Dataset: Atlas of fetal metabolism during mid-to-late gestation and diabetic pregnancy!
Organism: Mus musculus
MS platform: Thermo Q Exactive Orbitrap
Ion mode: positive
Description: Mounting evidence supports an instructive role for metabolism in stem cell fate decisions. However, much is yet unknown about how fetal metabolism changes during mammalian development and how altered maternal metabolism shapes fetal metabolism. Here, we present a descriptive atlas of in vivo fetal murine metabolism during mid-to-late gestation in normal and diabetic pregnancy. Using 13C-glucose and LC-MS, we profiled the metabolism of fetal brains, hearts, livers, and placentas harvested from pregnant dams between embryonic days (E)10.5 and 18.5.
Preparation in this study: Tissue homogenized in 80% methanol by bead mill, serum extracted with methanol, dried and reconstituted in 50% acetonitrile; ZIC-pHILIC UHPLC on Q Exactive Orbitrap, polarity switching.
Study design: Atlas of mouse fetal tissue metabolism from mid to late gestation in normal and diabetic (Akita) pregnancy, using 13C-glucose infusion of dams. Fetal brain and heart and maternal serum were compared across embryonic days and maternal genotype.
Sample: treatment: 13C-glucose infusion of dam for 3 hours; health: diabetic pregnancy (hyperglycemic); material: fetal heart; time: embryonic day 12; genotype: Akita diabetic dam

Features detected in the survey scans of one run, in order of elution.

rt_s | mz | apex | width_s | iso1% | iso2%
1376 | 211.169 | 2.5e4 | 23 | - | -
1376 | 261.159 | 2.3e4 | 23 | - | -
1376 | 353.206 | 2.3e4 | 27 | - | -
1376 | 251.175 | 2.2e4 | 13 | - | -
1376 | 327.077 | 2.1e4 | 16 | - | -
1376 | 216.195 | 2.1e4 | 23 | - | -
1376 | 198.185 | 2.0e4 | 20 | - | -
1376 | 299.304 | 1.9e4 | 37 | - | -
1376 | 91.055 | 1.7e4 | 20 | - | -
1376 | 227.200 | 1.7e4 | 23 | - | -
1376 | 91.054 | 1.7e4 | 16 | - | -
1376 | 161.096 | 1.6e4 | 23 | - | -
1376 | 163.075 | 1.6e4 | 26 | - | -
1376 | 274.993 | 1.5e4 | 165 | - | -
1376 | 262.237 | 1.5e4 | 20 | - | -
1376 | 166.086 | 1.4e4 | 30 | - | -
1376 | 242.210 | 1.4e4 | 20 | - | -
1376 | 286.200 | 1.4e4 | 23 | - | -
1376 | 208.169 | 1.4e4 | 13 | - | -
1376 | 193.158 | 1.3e4 | 27 | - | -
1376 | 156.138 | 1.2e4 | 30 | - | -
1376 | 257.221 | 1.2e4 | 20 | - | -
1376 | 270.278 | 1.2e4 | 16 | - | -
1376 | 182.117 | 1.2e4 | 27 | - | -
1376 | 223.169 | 1.2e4 | 20 | - | -
1376 | 149.059 | 1.2e4 | 33 | - | -
1376 | 212.069 | 1.2e4 | 40 | - | -
1376 | 616.175 | 1.1e4 | 27 | - | -
1376 | 354.034 | 1.1e4 | 37 | - | -
1376 | 204.159 | 1.1e4 | 37 | - | -
1376 | 375.936 | 1.1e4 | 30 | - | -
1376 | 222.112 | 9.7e3 | 23 | - | -
1376 | 221.016 | 9.2e3 | 30 | - | -
1376 | 241.216 | 9.1e3 | 20 | - | -
1376 | 275.257 | 8.6e3 | 13 | - | -
1376 | 135.117 | 8.3e3 | 30 | - | -
1376 | 283.224 | 8.3e3 | 16 | - | -
1376 | 239.128 | 8.1e3 | 13 | - | -
1376 | 135.080 | 7.8e3 | 54 | - | -
1376 | 122.096 | 7.5e3 | 16 | - | -
1376 | 257.061 | 7.3e3 | 54 | - | -
1379 | 256.263 | 1.3e5 | 16 | 17 | -
1379 | 249.195 | 1.1e5 | 20 | 15 | 10
1379 | 228.232 | 7.8e4 | 20 | - | -
1379 | 181.133 | 6.7e4 | 20 | - | -
1379 | 112.087 | 6.3e4 | 73 | - | -
1379 | 236.073 | 6.3e4 | 26 | - | -
1379 | 200.200 | 5.2e4 | 16 | - | -
1379 | 405.198 | 5.0e4 | 26 | - | -
1379 | 220.169 | 4.4e4 | 16 | - | -
1379 | 172.169 | 4.4e4 | 20 | - | -
1379 | 355.367 | 3.6e4 | 20 | - | -
1379 | 210.185 | 3.4e4 | 20 | - | -
1379 | 231.116 | 2.8e4 | 27 | - | -
1379 | 212.115 | 2.8e4 | 26 | - | -
1379 | 336.325 | 2.6e4 | 16 | - | -
1379 | 242.247 | 2.5e4 | 13 | - | -
1379 | 214.216 | 2.4e4 | 16 | - | -
1379 | 241.085 | 2.3e4 | 16 | - | -
1379 | 284.294 | 2.1e4 | 20 | - | -
1379 | 144.138 | 2.0e4 | 23 | - | -
1379 | 219.098 | 2.0e4 | 20 | - | -
1379 | 225.195 | 1.9e4 | 23 | - | -
1379 | 194.153 | 1.9e4 | 30 | - | -
1379 | 335.156 | 1.9e4 | 26 | - | -
1379 | 230.117 | 1.8e4 | 27 | - | -
1379 | 310.309 | 1.8e4 | 20 | - | -
1379 | 174.148 | 1.8e4 | 23 | - | -
1379 | 340.040 | 1.7e4 | 40 | - | -
1379 | 240.170 | 1.7e4 | 30 | - | -
1379 | 234.185 | 1.6e4 | 20 | - | -
1379 | 336.179 | 1.6e4 | 26 | - | -
1379 | 154.122 | 1.3e4 | 27 | - | -
1379 | 146.117 | 1.1e4 | 81 | - | -
1379 | 362.022 | 1.1e4 | 51 | - | -
1379 | 170.154 | 1.0e4 | 23 | - | -
1379 | 119.085 | 1.0e4 | 33 | - | -
1379 | 209.060 | 8.8e3 | 13 | - | -
1379 | 134.081 | 7.9e3 | 33 | - | -
1379 | 421.172 | 7.8e3 | 26 | - | -
1382 | 169.133 | 7.5e4 | 30 | - | -
1382 | 151.086 | 3.4e4 | 23 | - | -
1382 | 188.957 | 3.4e4 | 20 | - | -
1382 | 190.957 | 3.1e4 | 23 | - | -
1382 | 180.101 | 2.8e4 | 23 | - | -
1382 | 226.122 | 2.0e4 | 13 | - | -
1382 | 433.356 | 1.8e4 | 17 | - | -
1382 | 165.102 | 1.7e4 | 27 | - | -
1382 | 162.091 | 1.7e4 | 23 | - | -
1382 | 236.200 | 1.6e4 | 17 | - | -
1382 | 614.569 | 1.2e4 | 35 | - | -
1382 | 164.107 | 9.5e3 | 21 | - | -
1385 | 220.132 | 1.1e5 | 20 | 14 | -
1385 | 202.122 | 8.4e4 | 20 | - | -
1385 | 181.169 | 2.0e4 | 20 | - | -
1385 | 195.185 | 2.0e4 | 17 | - | -
1385 | 95.061 | 1.4e4 | 84 | - | -
1385 | 125.107 | 7.6e3 | 21 | - | -
1389 | 274.273 | 2.1e5 | 17 | 16 | -
1389 | 158.096 | 4.6e4 | 24 | - | -
